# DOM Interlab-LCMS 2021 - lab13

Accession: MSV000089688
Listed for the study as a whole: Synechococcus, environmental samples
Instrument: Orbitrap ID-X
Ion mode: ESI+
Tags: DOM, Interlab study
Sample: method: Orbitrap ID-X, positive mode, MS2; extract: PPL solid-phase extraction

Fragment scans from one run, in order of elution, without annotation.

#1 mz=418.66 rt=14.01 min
strong (>30%): 201.31 401.61 129.18 111.15 171.27 183.32
medium (5-30%): 81.15 147.21 183.28 329.49 101.16 202.32 173.54 169.29

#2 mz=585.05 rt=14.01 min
strong (>30%): 89.15 133.22 371.60 585.05 568.01
medium (5-30%): 177.29 569.01 372.60 130.22 173.55 283.46 85.19 285.56 87.13

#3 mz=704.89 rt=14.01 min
strong (>30%): 355.42 223.29 299.36 429.52 371.47 356.43
medium (5-30%): 359.39 225.27 285.29 173.55 281.33 430.52 300.36 372.47

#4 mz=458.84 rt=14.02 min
strong (>30%): 403.60 409.74 109.21 123.24 359.65 395.71 173.54 349.66 377.68 347.49 95.18 391.71 458.81 363.69

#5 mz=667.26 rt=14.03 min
strong (>30%): 283.54 667.26 309.59
medium (5-30%): 173.54 310.59 284.55 173.55 311.60
weak (<5%): 281.53 309.56 311.43 124.68 599.85 553.15

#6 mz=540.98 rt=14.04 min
strong (>30%): 89.15 133.22 327.53 328.53 524.94
medium (5-30%): 177.29 134.22 525.95 90.15 173.55 71.16 85.19 329.53 178.29

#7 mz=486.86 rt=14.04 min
strong (>30%): 387.67 173.54 419.73 155.22 173.25 109.21 81.15 95.18 388.68 345.62
medium (5-30%): 405.70 173.55 89.15 420.74

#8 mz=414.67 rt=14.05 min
strong (>30%): 414.67 308.60
medium (5-30%): 414.74 115.19 95.18 347.64 109.21 173.54 146.85 382.62 69.14 123.24 135.25 364.59

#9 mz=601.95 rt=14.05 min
strong (>30%): 135.18 189.24 89.15
medium (5-30%): 133.22 173.54 416.67 415.67 173.55 321.47 161.26 190.25 269.38 602.01 136.18

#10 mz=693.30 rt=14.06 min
strong (>30%): 309.59 693.31
medium (5-30%): 173.54 310.59 173.55
weak (<5%): 635.98 123.20 173.53 196.84 80.22 150.61 109.62 135.31 86.84

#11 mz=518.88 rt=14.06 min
strong (>30%): 159.22 381.68
medium (5-30%): 382.68 160.23 265.52
weak (<5%): 441.76 442.76 117.17 95.18 83.17

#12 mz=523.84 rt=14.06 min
strong (>30%): 523.84 463.76
medium (5-30%): 464.77 365.63 403.68
weak (<5%): 381.68 366.63 163.24 327.58 382.68 159.22 181.23 404.69 173.55

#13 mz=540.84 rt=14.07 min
strong (>30%): 327.53 89.15 133.22
medium (5-30%): 540.98 177.29 523.94 328.53 283.46 71.16 239.39
weak (<5%): 524.94 221.36 85.19 134.22

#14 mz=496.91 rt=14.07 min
strong (>30%): 283.46 89.15 133.22 479.87
medium (5-30%): 177.29 480.87 284.46 71.16 496.91 130.22 85.19 285.56 173.54 195.32

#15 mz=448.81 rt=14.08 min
strong (>30%): 229.37 215.34
medium (5-30%): 259.41 245.38 407.74 173.54 230.38 361.69 277.44 125.22 83.17
weak (<5%): 431.77 89.15 97.20

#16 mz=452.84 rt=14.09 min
strong (>30%): 89.15 239.39 435.80 133.22
medium (5-30%): 71.16 436.80 177.29 85.19 130.22 240.39 151.25 195.32
weak (<5%): 285.56 134.22

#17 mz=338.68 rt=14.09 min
strong (>30%): 338.68 83.17 69.14
medium (5-30%): 97.20 321.63 303.61 95.18 81.15 135.25 71.16 114.20 121.22 111.23 109.21

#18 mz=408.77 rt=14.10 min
strong (>30%): 89.15 195.32 391.73 133.22
medium (5-30%): 71.16 392.73 85.19 177.29 130.22 151.25 107.18 196.32
weak (<5%): 285.56 90.15

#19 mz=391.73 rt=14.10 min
strong (>30%): 89.15 195.32 133.22
medium (5-30%): 71.16 391.73 85.19 177.29 151.25 87.13 173.55 107.18 134.22
weak (<5%): 73.14 149.17

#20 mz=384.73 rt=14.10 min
strong (>30%): 338.68
medium (5-30%): 339.68 321.63 303.61 69.14 97.20 83.17 135.25 95.18 81.15 109.21 149.28
weak (<5%): 111.23 322.64

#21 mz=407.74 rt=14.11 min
strong (>30%): 195.32 89.15 391.73 133.22
medium (5-30%): 71.16 177.29 85.19 151.25 407.74 107.18
weak (<5%): 361.69 130.22 173.54 97.20

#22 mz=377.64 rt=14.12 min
strong (>30%): 261.44
medium (5-30%): 377.64 195.32 173.54 89.15 262.45 345.59 133.22 85.15 191.30 231.39 151.25
weak (<5%): 293.50 377.68

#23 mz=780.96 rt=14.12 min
strong (>30%): 359.38 173.55 355.42 415.45 223.28 285.29 357.40 345.32
medium (5-30%): 356.42 173.53 299.36 371.47 416.45 419.41

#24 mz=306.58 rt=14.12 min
strong (>30%): 306.58 110.17
medium (5-30%): 130.12 124.20 146.85 173.54 146.84 146.86
weak (<5%): 146.79 121.95 228.43 62.79 68.55 289.07

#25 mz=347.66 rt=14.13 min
strong (>30%): 89.15 151.25
medium (5-30%): 71.16 133.22 85.19 306.58 130.22
weak (<5%): 107.18 347.66 110.17 307.59 173.54 90.15 69.14

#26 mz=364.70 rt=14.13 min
strong (>30%): 89.15 151.25 347.66
medium (5-30%): 133.22 71.16 85.19 348.66 107.18
weak (<5%): 130.22 152.25 90.15 173.54 97.20 285.56

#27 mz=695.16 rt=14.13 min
strong (>30%): 313.58 497.88 259.41
medium (5-30%): 314.59 498.88 203.33 125.22 227.35 260.42 97.20 189.30
weak (<5%): 171.27 185.30 135.21

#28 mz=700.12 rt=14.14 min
strong (>30%): 700.13
medium (5-30%): 497.81 443.63
weak (<5%): 498.81 173.54 700.06 225.33 700.02 444.64 313.59 85.11 105.11 97.13 537.91

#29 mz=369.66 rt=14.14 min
strong (>30%): 369.66
medium (5-30%): 369.79 86.15 103.19 85.16 369.71 309.63
weak (<5%): 310.62 324.65 369.75 369.69 173.55 173.54 369.61

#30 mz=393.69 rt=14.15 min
strong (>30%): 195.32 89.15
medium (5-30%): 311.43 133.22 352.50 173.55 361.63 143.08 177.29 377.70
weak (<5%): 305.55 173.54 151.25 333.61
